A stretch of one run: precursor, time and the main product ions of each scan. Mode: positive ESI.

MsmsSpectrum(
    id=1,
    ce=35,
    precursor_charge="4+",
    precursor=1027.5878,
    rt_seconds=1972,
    peak_mz=np.array([1234.7241, 1007.3831, 1397.9775, 1104.5625, 1278.2534, 1200.8408, 733.4787, 1357.2949, 771.0643, 892.1470, 1009.4711, 722.3143, 951.1781, 506.0972]),
    int=np.array([100, 47, 38, 22, 17, 16, 16, 15, 14, 13, 12, 11, 10, 10])
)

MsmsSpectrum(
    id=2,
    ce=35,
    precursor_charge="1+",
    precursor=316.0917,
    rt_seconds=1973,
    peak_mz=np.array([260.9855, 288.2197, 278.8546, 293.3373, 296.2900, 304.9289, 286.1456, 221.9394, 305.9205, 241.9257, 274.9550, 260.0910, 273.1045, 287.3431]),
    int=np.array([100, 97, 97, 88, 55, 51, 38, 37, 34, 30, 29, 28, 27, 25])
)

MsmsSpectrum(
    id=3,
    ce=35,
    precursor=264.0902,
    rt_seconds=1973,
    peak_mz=np.array([248.9811, 217.9948, 223.0599, 246.1979, 236.0290, 250.9763, 180.1111, 181.0511, 247.2930, 245.1946, 236.9774, 249.9184, 208.1149, 219.1495]),
    int=np.array([100, 9, 6, 4, 4, 3, 2, 2, 2, 1, 1, 1, 1, 1])
)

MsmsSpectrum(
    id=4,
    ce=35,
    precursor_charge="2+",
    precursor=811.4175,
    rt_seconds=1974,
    peak_mz=np.array([737.0206, 736.3312, 680.5246, 679.8051, 788.1519, 1164.5569, 722.6475, 666.0849, 1165.5973, 1065.5675, 1221.5992, 793.1689, 794.1217, 801.6639]),
    int=np.array([100, 93, 46, 44, 35, 30, 25, 15, 15, 14, 12, 12, 10, 9])
)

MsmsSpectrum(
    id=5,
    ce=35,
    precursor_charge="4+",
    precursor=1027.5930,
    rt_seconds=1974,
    peak_mz=np.array([997.9584, 1234.7124, 1135.6703, 1105.2810, 1270.5358, 1271.3960, 1155.3561, 1163.4390, 1256.3752, 1206.7413, 785.0527, 1235.5735, 1104.2634, 1057.4559]),
    int=np.array([100, 83, 67, 65, 39, 39, 38, 37, 36, 35, 34, 30, 29, 28])
)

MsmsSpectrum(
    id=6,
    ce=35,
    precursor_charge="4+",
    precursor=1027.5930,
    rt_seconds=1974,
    peak_mz=np.array([1206.9119, 900.2649, 722.4180, 891.5398, 1013.2859, 754.3964, 747.2467, 1182.6514, 1257.2590, 1162.9965, 1234.4980, 1235.4126, 1045.3555, 1009.7878]),
    int=np.array([100, 84, 70, 63, 63, 59, 55, 50, 44, 43, 41, 40, 40, 38])
)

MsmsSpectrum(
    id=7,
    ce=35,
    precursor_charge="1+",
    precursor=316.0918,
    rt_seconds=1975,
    peak_mz=np.array([275.0456, 260.8828, 298.1137, 306.6906, 270.1197, 272.9827, 176.8253, 308.0319, 283.3318, 288.0611, 269.1410, 289.0215, 150.8551, 217.9310]),
    int=np.array([100, 79, 78, 63, 50, 46, 43, 42, 38, 34, 31, 24, 23, 21])
)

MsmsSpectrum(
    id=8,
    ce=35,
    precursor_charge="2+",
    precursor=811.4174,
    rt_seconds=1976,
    peak_mz=np.array([736.6063, 680.0912, 788.1478, 1164.5199, 737.5624, 666.1133, 722.6226, 1165.5039, 680.9749, 793.2094, 1065.4833, 1221.5785, 801.7149, 728.0854]),
    int=np.array([100, 46, 17, 15, 14, 12, 11, 10, 9, 8, 7, 6, 6, 5])
)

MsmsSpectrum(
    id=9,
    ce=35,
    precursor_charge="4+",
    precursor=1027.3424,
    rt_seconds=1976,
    peak_mz=np.array([1256.7363, 1154.3821, 1207.1915, 900.4116, 1163.7644, 988.3357, 1159.9775, 1234.8528, 1104.7552, 950.6373, 742.9152, 1208.1516, 1413.0211, 1256.1283]),
    int=np.array([100, 90, 86, 82, 68, 64, 60, 58, 57, 57, 54, 53, 53, 53])
)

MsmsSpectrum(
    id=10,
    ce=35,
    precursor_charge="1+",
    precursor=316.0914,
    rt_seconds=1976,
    peak_mz=np.array([298.1255, 261.0091, 288.1149, 306.7384, 274.9413, 273.2608, 280.0755, 297.0106, 274.2877, 249.8102, 292.8478, 270.0748, 276.0254, 279.3431]),
    int=np.array([100, 84, 64, 47, 46, 42, 32, 30, 29, 28, 27, 21, 19, 19])
)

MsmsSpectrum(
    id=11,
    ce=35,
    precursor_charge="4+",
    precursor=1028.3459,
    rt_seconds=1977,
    peak_mz=np.array([1164.2112, 1163.4769, 891.6393, 900.8638, 1257.1371, 1190.9646, 998.6697, 1105.1738, 950.7483, 1007.6353, 911.7644, 1256.4097, 1207.9452, 1332.0887]),
    int=np.array([100, 91, 71, 65, 64, 63, 60, 59, 59, 58, 55, 55, 48, 47])
)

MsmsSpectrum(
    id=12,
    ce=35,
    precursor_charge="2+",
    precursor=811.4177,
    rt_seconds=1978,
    peak_mz=np.array([736.5834, 680.1152, 737.5085, 788.1298, 1164.5081, 1165.6001, 722.6483, 681.0754, 665.8988, 793.1024, 801.6882, 1065.5271, 994.5300, 1221.5321]),
    int=np.array([100, 55, 21, 20, 17, 13, 12, 10, 9, 8, 8, 8, 7, 6])
)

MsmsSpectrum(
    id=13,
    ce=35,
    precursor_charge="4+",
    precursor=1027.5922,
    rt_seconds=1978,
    peak_mz=np.array([1256.4672, 766.3228, 1164.3245, 1235.7512, 1257.4761, 1134.4066, 1319.7362, 1271.1479, 1276.1306, 950.3593, 1600.3474, 663.9534, 1231.7887, 898.6469]),
    int=np.array([100, 67, 62, 51, 47, 46, 43, 41, 38, 37, 36, 36, 35, 34])
)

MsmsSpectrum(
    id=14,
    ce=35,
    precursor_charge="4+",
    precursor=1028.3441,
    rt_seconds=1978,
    peak_mz=np.array([1256.8782, 950.8420, 1163.5308, 1104.5453, 1207.3619, 864.7419, 1135.5568, 1164.1431, 997.7634, 798.5933, 1134.7729, 1007.2620, 892.1213, 1190.1815]),
    int=np.array([100, 65, 58, 53, 51, 46, 41, 40, 39, 36, 35, 34, 32, 32])
)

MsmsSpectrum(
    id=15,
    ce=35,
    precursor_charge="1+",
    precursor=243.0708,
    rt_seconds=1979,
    peak_mz=np.array([235.2977, 201.7835, 225.1334, 234.2472, 143.1677, 165.1103, 102.0416, 197.1912, 221.1204, 227.0794, 116.1137, 211.0900, 187.0527, 224.1422]),
    int=np.array([100, 92, 83, 25, 24, 17, 15, 14, 13, 13, 12, 9, 8, 8])
)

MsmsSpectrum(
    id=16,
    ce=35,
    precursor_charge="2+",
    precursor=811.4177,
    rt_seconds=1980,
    peak_mz=np.array([736.5646, 680.0762, 737.4851, 1164.5142, 788.1209, 722.6694, 666.0913, 1165.5422, 681.0231, 801.6638, 793.6019, 1065.4398, 1221.5710, 789.0269]),
    int=np.array([100, 45, 20, 16, 16, 12, 12, 9, 7, 7, 7, 7, 5, 5])
)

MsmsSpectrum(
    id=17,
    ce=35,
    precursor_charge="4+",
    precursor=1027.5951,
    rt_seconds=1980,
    peak_mz=np.array([1256.7039, 1247.0814, 1007.0310, 1397.9874, 1118.5072, 1163.3759, 1154.5764, 1010.0447, 1313.4043, 765.4773, 892.4849, 584.5763, 789.7000, 676.9780]),
    int=np.array([100, 47, 42, 38, 36, 34, 34, 32, 31, 31, 29, 29, 27, 25])
)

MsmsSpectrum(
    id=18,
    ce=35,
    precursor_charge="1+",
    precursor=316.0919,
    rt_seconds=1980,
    peak_mz=np.array([298.1693, 288.0397, 273.1488, 275.0074, 271.9635, 297.1164, 260.9279, 227.1575, 278.1688, 185.1876, 217.2757, 280.0783, 300.9189, 284.1689]),
    int=np.array([100, 90, 60, 56, 53, 37, 34, 25, 22, 21, 18, 17, 16, 15])
)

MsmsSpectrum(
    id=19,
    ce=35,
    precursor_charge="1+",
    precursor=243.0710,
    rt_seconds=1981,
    peak_mz=np.array([201.9811, 234.8827, 225.0623, 207.1218, 213.0019, 76.9967, 159.1923, 215.1517, 173.0379, 185.2096, 199.1676, 125.1094, 151.1525, 231.2327]),
    int=np.array([100, 55, 51, 12, 11, 10, 9, 9, 8, 7, 6, 6, 5, 5])
)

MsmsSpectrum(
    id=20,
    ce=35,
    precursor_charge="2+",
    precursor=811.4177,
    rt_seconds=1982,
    peak_mz=np.array([736.5878, 680.0961, 737.5125, 1164.5863, 666.0643, 788.6772, 1165.5632, 787.8539, 723.1860, 1065.5413, 681.0661, 722.3759, 801.7640, 1221.5756]),
    int=np.array([100, 45, 18, 16, 11, 10, 9, 8, 7, 7, 6, 6, 6, 6])
)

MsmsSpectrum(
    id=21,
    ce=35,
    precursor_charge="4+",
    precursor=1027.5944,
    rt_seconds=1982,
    peak_mz=np.array([1163.8889, 1007.4436, 891.7924, 1154.8059, 1256.4224, 950.7949, 1207.3136, 1104.2622, 1257.2712, 1248.1692, 997.8773, 817.6508, 1135.0796, 951.7035]),
    int=np.array([100, 80, 67, 59, 59, 55, 52, 48, 47, 45, 42, 40, 34, 33])
)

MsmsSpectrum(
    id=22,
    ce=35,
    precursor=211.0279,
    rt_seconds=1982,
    peak_mz=np.array([195.0757, 182.1500, 190.0557, 193.0891, 196.9641, 196.1187, 169.0784, 170.1115, 125.0892, 201.9429, 183.1015, 84.8741, 155.1062, 190.8850]),
    int=np.array([100, 19, 18, 17, 17, 7, 6, 4, 4, 4, 4, 4, 4, 3])
)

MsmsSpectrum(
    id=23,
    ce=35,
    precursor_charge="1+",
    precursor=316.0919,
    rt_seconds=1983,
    peak_mz=np.array([273.0598, 287.9947, 297.8968, 300.9286, 306.8361, 294.1960, 261.0148, 274.9927, 279.8085, 299.3364, 312.7591, 226.2003, 274.2351, 127.0896]),
    int=np.array([100, 100, 85, 73, 64, 46, 45, 41, 41, 31, 31, 28, 24, 23])
)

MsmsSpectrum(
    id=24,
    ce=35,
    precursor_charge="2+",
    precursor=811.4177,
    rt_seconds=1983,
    peak_mz=np.array([737.0593, 736.3758, 680.1012, 788.1772, 1164.5081, 666.0748, 1165.5408, 722.5683, 801.7731, 793.1392, 680.8719, 1066.5056, 1222.5382, 789.0606]),
    int=np.array([100, 99, 83, 41, 30, 25, 19, 15, 14, 13, 13, 13, 10, 10])
)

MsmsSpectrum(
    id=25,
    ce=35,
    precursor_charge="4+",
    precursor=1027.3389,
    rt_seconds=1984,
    peak_mz=np.array([1320.1880, 791.5468, 685.8979, 1244.9916, 1162.9705, 1163.7224, 1235.5959, 1206.5017, 1356.3771, 1255.8928, 968.0033, 900.0823, 891.2500, 1395.8767]),
    int=np.array([100, 96, 91, 76, 70, 68, 68, 54, 52, 51, 50, 48, 48, 46])
)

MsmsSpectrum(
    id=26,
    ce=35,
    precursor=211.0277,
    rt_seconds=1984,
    peak_mz=np.array([194.9258, 193.0369, 182.0868, 197.0996, 155.1068, 169.1415, 132.9363, 182.9816, 175.1534, 123.1449, 165.8849, 198.7677, 137.0178, 191.1716]),
    int=np.array([100, 25, 18, 11, 9, 7, 6, 5, 4, 4, 3, 3, 3, 3])
)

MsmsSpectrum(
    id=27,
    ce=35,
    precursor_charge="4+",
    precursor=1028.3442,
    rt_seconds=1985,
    peak_mz=np.array([1163.8468, 1104.5938, 950.9098, 1256.7644, 891.7919, 998.3593, 1206.9634, 1191.1521, 865.1158, 1154.7844, 1164.6669, 1008.1919, 1007.2036, 951.6223]),
    int=np.array([100, 98, 93, 88, 54, 51, 41, 40, 37, 37, 34, 29, 27, 25])
)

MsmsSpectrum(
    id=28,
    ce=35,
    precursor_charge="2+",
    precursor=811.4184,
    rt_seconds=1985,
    peak_mz=np.array([737.0378, 736.2939, 680.4868, 679.8777, 788.1094, 1164.5259, 722.6487, 666.0032, 1065.4750, 1165.5696, 801.7428, 793.1871, 1221.6243, 789.1749]),
    int=np.array([100, 79, 50, 34, 28, 22, 19, 18, 14, 14, 12, 12, 8, 7])
)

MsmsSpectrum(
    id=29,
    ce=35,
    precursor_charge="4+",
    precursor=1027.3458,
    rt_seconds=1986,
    peak_mz=np.array([950.7471, 1256.4578, 1207.8889, 1104.4639, 1238.9747, 1036.4199, 1234.7168, 1206.5933, 1248.2690, 1731.8518, 911.5687, 1189.5493, 1006.3582, 959.4121]),
    int=np.array([100, 46, 44, 31, 29, 28, 28, 26, 24, 22, 21, 21, 21, 18])
)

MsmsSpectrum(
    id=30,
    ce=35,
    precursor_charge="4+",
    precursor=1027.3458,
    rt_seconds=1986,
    peak_mz=np.array([969.9280, 1209.1427, 1256.1720, 844.5311, 1261.0095, 982.8370, 990.5725, 1395.8759, 1012.6548, 1206.8351, 1095.2566, 1334.8927, 1337.9315, 556.2133]),
    int=np.array([100, 89, 57, 53, 52, 51, 45, 40, 35, 34, 29, 24, 24, 16])
)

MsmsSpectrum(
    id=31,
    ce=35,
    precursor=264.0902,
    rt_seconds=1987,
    peak_mz=np.array([248.9937, 235.9740, 246.2365, 180.9982, 259.8870, 251.0328, 250.0176, 255.1323, 247.1224, 243.0502]),
    int=np.array([100, 3, 2, 2, 2, 2, 2, 1, 1, 1])
)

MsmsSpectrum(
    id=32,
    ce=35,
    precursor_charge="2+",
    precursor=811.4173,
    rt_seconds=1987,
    peak_mz=np.array([736.5756, 680.5620, 679.8334, 737.5891, 1164.5748, 666.0535, 1165.6089, 787.8399, 788.7209, 723.0953, 793.1701, 1065.4551, 801.7492, 1221.5538]),
    int=np.array([100, 32, 27, 19, 16, 12, 11, 10, 8, 8, 7, 7, 7, 7])
)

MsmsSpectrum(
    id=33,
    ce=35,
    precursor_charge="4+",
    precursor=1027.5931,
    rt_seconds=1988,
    peak_mz=np.array([1107.0057, 499.5687, 611.1405, 1319.5563, 1007.1392, 1203.3499, 544.4636, 990.3120, 1256.1484, 609.5422, 1164.0582, 850.1149, 1258.8540, 1356.2954]),
    int=np.array([100, 96, 59, 56, 54, 50, 50, 48, 45, 42, 39, 37, 30, 24])
)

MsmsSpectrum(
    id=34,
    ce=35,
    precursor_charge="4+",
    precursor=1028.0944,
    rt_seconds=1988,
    peak_mz=np.array([1164.1829, 1107.0310, 997.8259, 1256.3781, 1163.3186, 1007.0707, 1104.3871, 1207.9298, 1135.5361, 1048.3208, 950.4828, 1057.3986, 1191.0103, 1248.8147]),
    int=np.array([100, 99, 97, 88, 87, 77, 69, 61, 56, 53, 44, 43, 41, 40])
)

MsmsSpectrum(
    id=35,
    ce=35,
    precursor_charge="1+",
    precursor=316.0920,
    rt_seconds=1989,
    peak_mz=np.array([298.3455, 260.9604, 259.2973, 274.9727, 201.0669, 216.1427, 288.1459, 301.1465, 299.9034, 290.0675, 273.0430, 283.1434, 251.0258, 220.0576]),
    int=np.array([100, 100, 62, 60, 53, 39, 32, 31, 27, 26, 23, 23, 20, 19])
)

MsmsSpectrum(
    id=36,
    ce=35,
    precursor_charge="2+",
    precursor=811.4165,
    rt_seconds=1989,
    peak_mz=np.array([736.6042, 680.0743, 737.5169, 788.1467, 1164.5532, 681.0790, 1165.6095, 666.0410, 1065.5519, 722.4025, 793.3238, 1221.5544, 802.0090, 1222.5156]),
    int=np.array([100, 50, 21, 19, 17, 12, 9, 9, 9, 9, 8, 7, 7, 6])
)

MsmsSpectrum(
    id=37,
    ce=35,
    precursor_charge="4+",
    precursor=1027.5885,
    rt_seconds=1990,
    peak_mz=np.array([936.6085, 942.5908, 1195.7368, 1009.1578, 1007.1880, 484.3045, 997.9474, 953.7323, 1513.0406, 1103.8818, 780.5189, 784.9744, 492.2858, 1256.0598]),
    int=np.array([100, 95, 81, 60, 44, 39, 35, 28, 28, 23, 21, 20, 19, 17])
)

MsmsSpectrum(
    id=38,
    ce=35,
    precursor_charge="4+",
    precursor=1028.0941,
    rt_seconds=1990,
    peak_mz=np.array([1257.2223, 1154.9037, 950.8857, 1105.4333, 1256.4838, 998.7124, 1007.2991, 1104.0427, 848.3949, 1163.9187, 901.0723, 951.7379, 991.8066, 891.5945]),
    int=np.array([100, 64, 63, 61, 57, 56, 51, 50, 47, 46, 43, 42, 42, 39])
)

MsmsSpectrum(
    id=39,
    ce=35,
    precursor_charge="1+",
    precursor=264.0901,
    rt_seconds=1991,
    peak_mz=np.array([249.0780, 218.0321, 246.1202, 235.8494, 180.0431, 208.1596, 255.0128]),
    int=np.array([100, 3, 2, 2, 2, 1, 1])
)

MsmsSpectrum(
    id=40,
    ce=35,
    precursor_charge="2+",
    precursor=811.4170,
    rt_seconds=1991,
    peak_mz=np.array([736.3395, 737.0333, 679.8667, 680.5510, 788.1031, 1164.5898, 666.0213, 722.6343, 1165.5413, 1221.5249, 1065.4894, 793.2477, 801.7247, 1222.4478]),
    int=np.array([100, 96, 52, 43, 28, 27, 22, 19, 17, 13, 12, 11, 9, 8])
)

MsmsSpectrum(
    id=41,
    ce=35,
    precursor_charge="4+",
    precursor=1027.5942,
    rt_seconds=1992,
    peak_mz=np.array([1256.5044, 950.8921, 1247.6306, 1104.0387, 865.1752, 1163.6051, 1207.9078, 1235.3165, 844.5455, 1125.7014, 1190.0356, 1007.5927, 1283.7324, 533.4159]),
    int=np.array([100, 69, 62, 61, 57, 55, 50, 46, 41, 40, 40, 38, 37, 37])
)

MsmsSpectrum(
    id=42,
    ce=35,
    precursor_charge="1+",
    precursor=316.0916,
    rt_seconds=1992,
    peak_mz=np.array([298.1569, 270.0933, 261.0427, 297.2896, 278.9557, 288.1864, 299.9484, 273.0073, 272.1844, 274.9879, 214.1528, 308.7665, 271.2693, 306.7892]),
    int=np.array([100, 64, 59, 47, 47, 42, 24, 23, 20, 17, 16, 13, 12, 10])
)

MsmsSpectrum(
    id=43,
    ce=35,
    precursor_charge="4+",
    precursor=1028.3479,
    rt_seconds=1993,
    peak_mz=np.array([1256.6519, 1163.5872, 998.2435, 911.0846, 1104.4507, 1105.2914, 1155.3713, 1257.3949, 900.2930, 950.9220, 790.1104, 1206.9724, 1107.0251, 733.0388]),
    int=np.array([100, 54, 50, 45, 43, 38, 35, 32, 31, 30, 27, 27, 27, 26])
)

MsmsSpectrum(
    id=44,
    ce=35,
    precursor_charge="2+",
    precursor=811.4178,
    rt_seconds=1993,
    peak_mz=np.array([736.3858, 737.0760, 680.0790, 788.1281, 1164.5129, 722.7648, 1165.5403, 680.9472, 793.5767, 801.7514, 666.4847, 1221.6042, 665.7747, 1065.4452]),
    int=np.array([100, 92, 86, 31, 29, 26, 19, 16, 16, 14, 12, 12, 12, 10])
)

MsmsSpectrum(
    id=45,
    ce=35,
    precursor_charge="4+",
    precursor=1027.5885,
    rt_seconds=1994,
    peak_mz=np.array([1256.5205, 951.0348, 920.1016, 1207.3864, 1013.9316, 781.2365, 903.7211, 1134.8665, 998.5610, 799.3141, 1231.9713, 1163.4546, 1154.5010, 931.4451]),
    int=np.array([100, 87, 85, 85, 84, 83, 68, 67, 66, 65, 53, 51, 46, 44])
)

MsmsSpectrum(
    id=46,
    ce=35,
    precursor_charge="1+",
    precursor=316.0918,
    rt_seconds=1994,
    peak_mz=np.array([298.3489, 261.1145, 275.2097, 307.9537, 279.2327, 236.2032, 292.9169, 256.1843, 273.1605, 288.1375, 272.0148, 241.2619, 177.2136, 287.1555]),
    int=np.array([100, 78, 44, 42, 40, 36, 32, 29, 28, 28, 28, 28, 26, 20])
)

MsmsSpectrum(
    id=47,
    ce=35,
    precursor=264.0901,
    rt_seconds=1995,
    peak_mz=np.array([248.9654, 218.0229, 246.8993, 245.2919, 246.2421, 251.0815, 236.9580, 236.1262, 199.1387]),
    int=np.array([100, 3, 3, 3, 2, 1, 1, 1, 1])
)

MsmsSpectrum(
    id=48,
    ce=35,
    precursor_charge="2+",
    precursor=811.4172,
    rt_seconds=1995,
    peak_mz=np.array([737.0878, 736.4010, 680.0958, 788.1099, 1164.5419, 722.6569, 666.1130, 1165.6218, 680.9734, 1221.5884, 801.7520, 1065.5394, 793.1432, 1222.6199]),
    int=np.array([100, 94, 83, 30, 24, 22, 20, 19, 15, 13, 12, 12, 10, 9])
)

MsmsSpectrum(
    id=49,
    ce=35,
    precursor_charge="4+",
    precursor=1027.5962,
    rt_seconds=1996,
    peak_mz=np.array([1163.3654, 1164.3389, 1104.2136, 891.7106, 1257.0255, 1007.5591, 1104.9904, 950.8464, 892.6246, 1207.0321, 1135.7849, 1047.8717, 1154.2173, 1190.2069]),
    int=np.array([100, 98, 89, 78, 70, 60, 59, 44, 41, 41, 40, 36, 35, 34])
)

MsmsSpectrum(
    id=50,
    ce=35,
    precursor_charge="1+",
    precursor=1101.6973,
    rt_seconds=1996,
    peak_mz=np.array([665.2891, 666.3673, 1084.6511, 648.2718, 647.3610, 1044.6304, 485.2440, 486.1966, 1083.7699, 607.2736, 892.2965, 893.2817, 989.5347, 504.3387]),
    int=np.array([100, 75, 33, 25, 21, 20, 18, 16, 15, 12, 9, 8, 7, 7])
)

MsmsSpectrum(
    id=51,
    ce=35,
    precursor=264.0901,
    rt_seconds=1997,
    peak_mz=np.array([249.0637, 218.0672, 246.2092, 236.0031, 245.2626, 180.1090, 259.9537, 247.8848, 250.9561, 247.0047, 179.0644, 207.1613]),
    int=np.array([100, 7, 4, 4, 2, 2, 2, 2, 1, 1, 1, 1])
)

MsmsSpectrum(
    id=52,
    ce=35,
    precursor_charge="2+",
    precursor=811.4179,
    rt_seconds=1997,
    peak_mz=np.array([736.5928, 680.1367, 788.1211, 1164.5471, 737.5714, 722.6443, 1165.5769, 681.0471, 666.5307, 793.5295, 801.7009, 1221.5963, 1065.4692, 665.7801]),
    int=np.array([100, 52, 19, 16, 14, 13, 8, 8, 7, 7, 7, 7, 6, 5])
)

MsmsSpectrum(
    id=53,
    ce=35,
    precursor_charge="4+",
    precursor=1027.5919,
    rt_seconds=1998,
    peak_mz=np.array([920.5603, 998.5676, 954.4886, 1246.7290, 1312.7716, 1255.9822, 1577.7195, 887.2803, 503.5392, 400.2988, 1006.8411, 1303.4309, 1600.1227, 1004.9612]),
    int=np.array([100, 70, 64, 62, 52, 47, 47, 46, 43, 41, 40, 31, 31, 29])
)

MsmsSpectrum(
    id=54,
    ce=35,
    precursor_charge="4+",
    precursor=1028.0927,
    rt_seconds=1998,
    peak_mz=np.array([1155.5928, 891.3193, 1105.2988, 1007.3961, 1256.6200, 1164.3721, 1154.8928, 892.4808, 1056.5714, 1163.0767, 900.6937, 1257.5845, 1600.2511, 1190.7998]),
    int=np.array([100, 99, 87, 84, 83, 79, 78, 72, 48, 45, 40, 39, 36, 35])
)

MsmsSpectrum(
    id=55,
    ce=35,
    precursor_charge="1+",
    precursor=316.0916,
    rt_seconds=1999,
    peak_mz=np.array([287.9347, 274.9890, 297.3172, 298.3096, 273.1907, 260.8217, 274.1497, 304.7455, 283.8638, 299.7491, 270.3067, 285.9665, 272.1324, 177.8155]),
    int=np.array([100, 99, 92, 90, 73, 59, 59, 59, 54, 51, 42, 41, 32, 28])
)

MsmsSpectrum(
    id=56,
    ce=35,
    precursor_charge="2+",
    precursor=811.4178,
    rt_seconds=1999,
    peak_mz=np.array([736.5999, 680.1070, 788.1015, 737.4905, 1164.5527, 666.1093, 1165.5968, 723.0756, 722.4050, 1065.4536, 681.0372, 793.2429, 1222.5593, 1221.5464]),
    int=np.array([100, 51, 20, 18, 15, 14, 10, 10, 8, 7, 7, 7, 6, 5])
)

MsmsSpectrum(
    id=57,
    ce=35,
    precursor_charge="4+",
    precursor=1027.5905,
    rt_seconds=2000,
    peak_mz=np.array([1256.5271, 1104.1243, 780.5024, 984.4402, 1270.2002, 920.6716, 1095.6729, 1106.1672, 998.7957, 800.4777, 1231.8975, 911.0211, 614.0591, 1320.2240]),
    int=np.array([100, 74, 65, 63, 58, 56, 55, 53, 52, 52, 49, 49, 44, 42])
)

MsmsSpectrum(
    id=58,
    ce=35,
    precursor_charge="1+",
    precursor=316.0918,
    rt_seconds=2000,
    peak_mz=np.array([298.1773, 274.9663, 272.9187, 307.1316, 260.7223, 292.3269, 278.2676, 288.2201, 266.8601, 287.1750, 251.0670, 159.0676, 245.1373, 241.1600]),
    int=np.array([100, 44, 35, 33, 27, 25, 24, 22, 22, 18, 17, 17, 17, 15])
)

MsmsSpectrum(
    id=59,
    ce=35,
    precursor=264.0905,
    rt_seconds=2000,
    peak_mz=np.array([249.0907, 235.9732, 246.1843, 218.0564, 223.1376, 251.0031, 236.8787, 179.9350, 259.9531]),
    int=np.array([100, 4, 3, 2, 2, 1, 1, 1, 1])
)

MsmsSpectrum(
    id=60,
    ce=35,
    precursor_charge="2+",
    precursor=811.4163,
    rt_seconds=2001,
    peak_mz=np.array([736.6183, 680.0574, 737.4913, 1164.5251, 666.1224, 788.5086, 681.0026, 722.6451, 1165.5634, 787.8151, 1065.5925, 1221.5786, 793.2688, 794.1155]),
    int=np.array([100, 47, 22, 16, 13, 13, 13, 13, 11, 10, 8, 7, 6, 5])
)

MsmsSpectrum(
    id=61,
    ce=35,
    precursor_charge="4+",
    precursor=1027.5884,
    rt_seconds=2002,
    peak_mz=np.array([1208.6179, 1009.0024, 991.0845, 1256.5343, 1013.5284, 1247.5254, 595.4181, 1104.3201, 958.3606, 494.1903, 1269.5828, 1007.6211, 1319.9030, 373.2169]),
    int=np.array([100, 89, 71, 62, 61, 55, 53, 52, 46, 45, 44, 36, 34, 34])
)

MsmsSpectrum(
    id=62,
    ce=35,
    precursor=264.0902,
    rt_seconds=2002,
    peak_mz=np.array([248.9536, 246.2963, 235.8603, 249.8331, 217.9762, 179.9055, 250.9634, 259.9762, 178.9637]),
    int=np.array([100, 3, 3, 2, 2, 2, 2, 1, 1])
)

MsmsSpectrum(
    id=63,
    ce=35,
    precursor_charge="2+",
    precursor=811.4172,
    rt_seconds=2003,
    peak_mz=np.array([736.5823, 680.5245, 679.8196, 1164.5326, 737.4402, 788.5240, 666.0362, 722.6199, 1165.5189, 787.8146, 801.7448, 793.2161, 1221.6005, 1065.4476]),
    int=np.array([100, 30, 28, 16, 16, 15, 15, 12, 10, 10, 9, 9, 8, 6])
)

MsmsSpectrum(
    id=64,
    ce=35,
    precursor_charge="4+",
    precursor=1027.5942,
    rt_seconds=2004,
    peak_mz=np.array([1256.4182, 1257.1736, 950.5345, 733.0974, 998.6868, 848.5786, 1512.7841, 951.2291, 1681.0573, 914.1642, 1163.0024, 1134.2157, 1079.6794, 1007.6332]),
    int=np.array([100, 59, 51, 40, 36, 36, 34, 34, 29, 29, 24, 22, 20, 16])
)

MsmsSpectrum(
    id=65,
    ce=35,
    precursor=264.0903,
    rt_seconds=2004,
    peak_mz=np.array([248.9354, 235.9137, 251.1059, 246.2685, 237.0153, 180.9949, 218.0902, 180.0902, 259.9052, 249.9850]),
    int=np.array([100, 4, 2, 2, 2, 2, 2, 2, 1, 1])
)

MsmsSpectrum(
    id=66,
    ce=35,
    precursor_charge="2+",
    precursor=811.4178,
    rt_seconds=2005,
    peak_mz=np.array([736.6141, 680.0721, 1164.5840, 788.1096, 737.5517, 722.6244, 666.0687, 1165.5500, 681.0757, 793.2295, 1065.4822, 1221.4944, 801.7103, 1222.6211]),
    int=np.array([100, 48, 15, 15, 14, 13, 11, 9, 8, 7, 7, 6, 6, 5])
)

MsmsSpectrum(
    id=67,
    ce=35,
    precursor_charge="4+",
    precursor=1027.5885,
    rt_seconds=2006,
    peak_mz=np.array([1256.3245, 1164.0994, 1106.6108, 1012.0476, 1269.2438, 789.5402, 911.6968, 1212.2827, 882.7570, 1056.9570, 1135.3234, 1155.0863, 1007.9961, 984.5012]),
    int=np.array([100, 61, 54, 50, 46, 43, 39, 34, 31, 31, 28, 28, 27, 26])
)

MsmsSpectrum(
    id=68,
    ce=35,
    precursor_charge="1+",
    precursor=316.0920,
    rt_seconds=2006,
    peak_mz=np.array([298.3142, 273.0683, 261.0851, 274.0893, 297.2284, 279.2637, 260.2090, 212.2060, 299.2663, 207.9023, 306.7801, 293.0883, 300.1650, 280.2516]),
    int=np.array([100, 35, 24, 23, 22, 17, 13, 12, 11, 11, 11, 10, 10, 10])
)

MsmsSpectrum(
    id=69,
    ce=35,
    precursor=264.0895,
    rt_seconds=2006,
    peak_mz=np.array([248.9840, 246.3053, 218.1065, 235.9184, 259.9334, 247.1460, 247.7908, 243.1138, 223.1063, 250.0254, 180.9486]),
    int=np.array([100, 5, 4, 4, 2, 2, 2, 1, 1, 1, 1])
)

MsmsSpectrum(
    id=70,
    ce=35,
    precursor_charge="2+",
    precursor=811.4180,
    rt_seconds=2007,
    peak_mz=np.array([736.5602, 680.4954, 679.8331, 737.4929, 1164.5813, 666.0975, 722.6391, 788.6000, 787.8584, 1165.5565, 793.5347, 1065.5449, 801.6951, 1221.5354]),
    int=np.array([100, 25, 24, 16, 15, 13, 12, 11, 11, 10, 7, 7, 7, 6])
)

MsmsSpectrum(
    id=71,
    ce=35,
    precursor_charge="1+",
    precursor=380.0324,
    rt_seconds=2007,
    peak_mz=np.array([311.8998, 339.0424, 310.0539]),
    int=np.array([100, 2, 2])
)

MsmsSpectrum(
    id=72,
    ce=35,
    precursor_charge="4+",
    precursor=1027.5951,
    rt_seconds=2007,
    peak_mz=np.array([1163.3806, 1004.3696, 1203.4211, 944.5436, 1155.1829, 891.3146, 769.2925, 499.5694, 1469.6082, 1587.4768, 1261.6808, 1009.2007, 1167.1406, 1165.0015]),
    int=np.array([100, 90, 85, 80, 72, 68, 61, 57, 52, 51, 48, 41, 36, 36])
)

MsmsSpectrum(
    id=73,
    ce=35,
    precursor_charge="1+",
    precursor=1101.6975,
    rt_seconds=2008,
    peak_mz=np.array([666.3693, 665.3061, 1084.6064, 647.3147, 648.4146, 485.4466, 1044.5397, 486.3707, 607.3250, 1083.6648, 892.4623, 971.4749, 608.4054, 1043.4763]),
    int=np.array([100, 96, 41, 29, 25, 25, 23, 22, 18, 16, 15, 11, 8, 8])
)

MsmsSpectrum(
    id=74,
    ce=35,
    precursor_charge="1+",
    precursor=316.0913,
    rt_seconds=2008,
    peak_mz=np.array([298.2402, 274.8335, 297.1672, 273.1083, 288.0109, 299.2266, 279.0582, 261.0777, 308.0900, 272.0923, 249.1499, 147.0077, 256.1807, 270.0991]),
    int=np.array([100, 25, 23, 19, 14, 11, 10, 9, 8, 6, 5, 5, 5, 5])
)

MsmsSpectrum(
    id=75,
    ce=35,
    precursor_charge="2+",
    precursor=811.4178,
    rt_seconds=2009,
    peak_mz=np.array([736.5934, 680.0891, 737.5187, 788.1113, 1164.5020, 680.9858, 722.6260, 1165.4855, 801.7199, 1221.6517, 665.7908, 1065.4766, 793.6325, 1066.5406]),
    int=np.array([100, 37, 20, 17, 17, 13, 11, 10, 7, 7, 6, 6, 6, 5])
)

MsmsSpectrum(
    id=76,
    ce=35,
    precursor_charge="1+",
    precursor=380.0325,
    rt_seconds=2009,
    peak_mz=np.array([311.9331, 310.1716, 339.1079]),
    int=np.array([100, 2, 2])
)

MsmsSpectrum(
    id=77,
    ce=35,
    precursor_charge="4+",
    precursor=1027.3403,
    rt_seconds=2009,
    peak_mz=np.array([1256.4955, 930.3879, 1154.7244, 1257.3784, 1014.3726, 1397.7720, 1356.0878, 1181.6938, 950.6132, 913.6630, 998.2982, 1238.0590, 317.1956, 896.3771]),
    int=np.array([100, 58, 57, 49, 35, 26, 25, 23, 23, 22, 22, 21, 20, 20])
)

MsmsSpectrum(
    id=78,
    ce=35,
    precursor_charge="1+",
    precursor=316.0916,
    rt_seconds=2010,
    peak_mz=np.array([280.3361, 287.8882, 260.9951, 273.0408, 308.3275, 283.1222, 250.2900, 246.1181, 236.2260, 226.9321, 304.7596, 240.1272, 274.9896, 313.2482]),
    int=np.array([100, 43, 41, 39, 19, 16, 15, 13, 12, 10, 10, 9, 9, 8])
)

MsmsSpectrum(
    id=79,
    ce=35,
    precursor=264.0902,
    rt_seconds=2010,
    peak_mz=np.array([248.9750, 251.1737, 246.0688, 235.9067, 217.9754, 180.1075]),
    int=np.array([100, 4, 3, 2, 2, 1])
)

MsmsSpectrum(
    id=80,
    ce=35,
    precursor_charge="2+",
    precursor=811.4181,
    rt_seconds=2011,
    peak_mz=np.array([736.6307, 679.8710, 680.5363, 788.1099, 1164.5244, 737.6271, 666.1002, 1065.5635, 723.1061, 722.3731, 1165.5123, 1221.5710, 793.2009, 1222.5884]),
    int=np.array([100, 29, 27, 20, 16, 16, 12, 9, 8, 8, 8, 7, 7, 7])
)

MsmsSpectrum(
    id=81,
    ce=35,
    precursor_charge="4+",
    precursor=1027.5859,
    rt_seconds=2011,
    peak_mz=np.array([1011.4724, 929.5570, 1200.9634, 1047.9788, 908.8450, 789.3911, 948.5398, 1248.1891, 1397.7777, 1007.7540, 1125.4971, 1018.3636, 986.7856, 985.6647]),
    int=np.array([100, 32, 31, 31, 29, 24, 19, 19, 18, 15, 15, 14, 14, 14])
)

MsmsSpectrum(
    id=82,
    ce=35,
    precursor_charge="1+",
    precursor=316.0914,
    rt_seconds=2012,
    peak_mz=np.array([298.2945, 280.1838, 212.2677, 261.1041, 275.0149, 302.2290, 270.2074, 307.8220, 297.1011, 273.1395, 256.8573, 274.1196, 287.9904, 272.1110]),
    int=np.array([100, 14, 12, 10, 9, 8, 6, 6, 6, 6, 4, 4, 3, 3])
)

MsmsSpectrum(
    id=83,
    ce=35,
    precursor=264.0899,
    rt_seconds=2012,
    peak_mz=np.array([249.1196, 218.1239, 236.0986, 246.2828, 223.0240, 254.8898, 247.2315, 243.1510, 251.0612, 232.0324, 237.1113, 181.1407, 249.9924]),
    int=np.array([100, 5, 4, 3, 2, 2, 2, 2, 1, 1, 1, 1, 1])
)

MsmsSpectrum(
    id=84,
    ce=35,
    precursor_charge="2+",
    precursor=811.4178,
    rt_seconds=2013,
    peak_mz=np.array([736.5870, 679.8814, 680.5759, 1164.5530, 737.4460, 722.6393, 666.0469, 788.5793, 787.8934, 793.4748, 1165.5837, 1065.5022, 1221.5558, 801.7102]),
    int=np.array([100, 27, 26, 17, 16, 14, 13, 10, 10, 9, 8, 6, 6, 5])
)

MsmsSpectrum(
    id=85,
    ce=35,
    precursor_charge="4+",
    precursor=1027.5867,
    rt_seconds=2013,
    peak_mz=np.array([1104.2971, 1206.7375, 950.8647, 891.5376, 1154.5802, 1163.4142, 998.3008, 1048.1642, 1256.6018, 900.3394, 1257.4186, 1007.2769, 1190.1534, 1135.5261]),
    int=np.array([100, 84, 80, 76, 69, 66, 60, 60, 60, 58, 54, 52, 41, 41])
)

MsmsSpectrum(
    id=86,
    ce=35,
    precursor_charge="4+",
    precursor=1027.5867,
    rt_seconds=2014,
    peak_mz=np.array([789.3854, 1011.4297, 991.3920, 1007.1921, 1005.4138, 1013.1338, 1100.9950, 1257.3046, 999.0482, 1042.3203, 755.2855, 1271.1069, 534.8970, 854.5809]),
    int=np.array([100, 88, 86, 80, 76, 67, 60, 58, 55, 44, 37, 29, 29, 24])
)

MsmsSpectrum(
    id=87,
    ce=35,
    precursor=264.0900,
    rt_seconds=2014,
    peak_mz=np.array([248.9725, 218.0198, 246.2775, 235.8653, 222.8006, 236.9789, 251.0609, 247.0409, 250.0242, 207.0844, 180.0287, 219.0038, 220.1553]),
    int=np.array([100, 5, 5, 4, 4, 2, 2, 2, 1, 1, 1, 1, 1])
)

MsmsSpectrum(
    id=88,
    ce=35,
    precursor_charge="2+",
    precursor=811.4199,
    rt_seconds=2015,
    peak_mz=np.array([736.5746, 680.5010, 679.7943, 1164.5026, 737.5507, 666.0688, 787.8469, 788.5689, 1165.5723, 723.0862, 793.1706, 1065.4741, 1221.6017, 722.4036]),
    int=np.array([100, 25, 24, 14, 14, 14, 13, 10, 8, 8, 8, 8, 7, 6])
)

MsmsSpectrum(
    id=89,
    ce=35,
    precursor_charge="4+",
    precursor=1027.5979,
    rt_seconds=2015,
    peak_mz=np.array([988.5931, 866.8248, 1113.2878, 1209.9106, 960.1511, 1376.8365, 864.6643, 1679.1282, 1367.7687, 815.5228, 1751.7657, 1567.8536, 1207.0824, 719.6102]),
    int=np.array([100, 98, 69, 62, 60, 52, 50, 45, 41, 39, 36, 34, 34, 33])
)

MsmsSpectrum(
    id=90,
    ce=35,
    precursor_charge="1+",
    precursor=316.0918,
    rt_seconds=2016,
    peak_mz=np.array([297.8679, 273.1183, 260.9991, 262.2764, 275.0839, 242.2610, 150.0635, 274.0927, 287.8905, 307.0084, 292.8523, 278.2098, 299.9799, 271.9963]),
    int=np.array([100, 31, 19, 18, 15, 14, 11, 10, 9, 8, 8, 8, 8, 7])
)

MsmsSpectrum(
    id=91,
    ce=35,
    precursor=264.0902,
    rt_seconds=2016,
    peak_mz=np.array([248.9840, 218.1076, 246.1803, 223.0807, 180.0608, 250.9222, 235.9801, 240.9189, 247.0686, 180.9393, 152.0048, 245.2426]),
    int=np.array([100, 6, 4, 3, 3, 2, 2, 2, 2, 2, 1, 1])
)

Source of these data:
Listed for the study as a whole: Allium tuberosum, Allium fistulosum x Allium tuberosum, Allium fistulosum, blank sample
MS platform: LTQ-FT (Thermo Fisher Scientific)
Sample: organism: Allium tuberosum; tissue: leaf; cultivar: Kinumidori
Data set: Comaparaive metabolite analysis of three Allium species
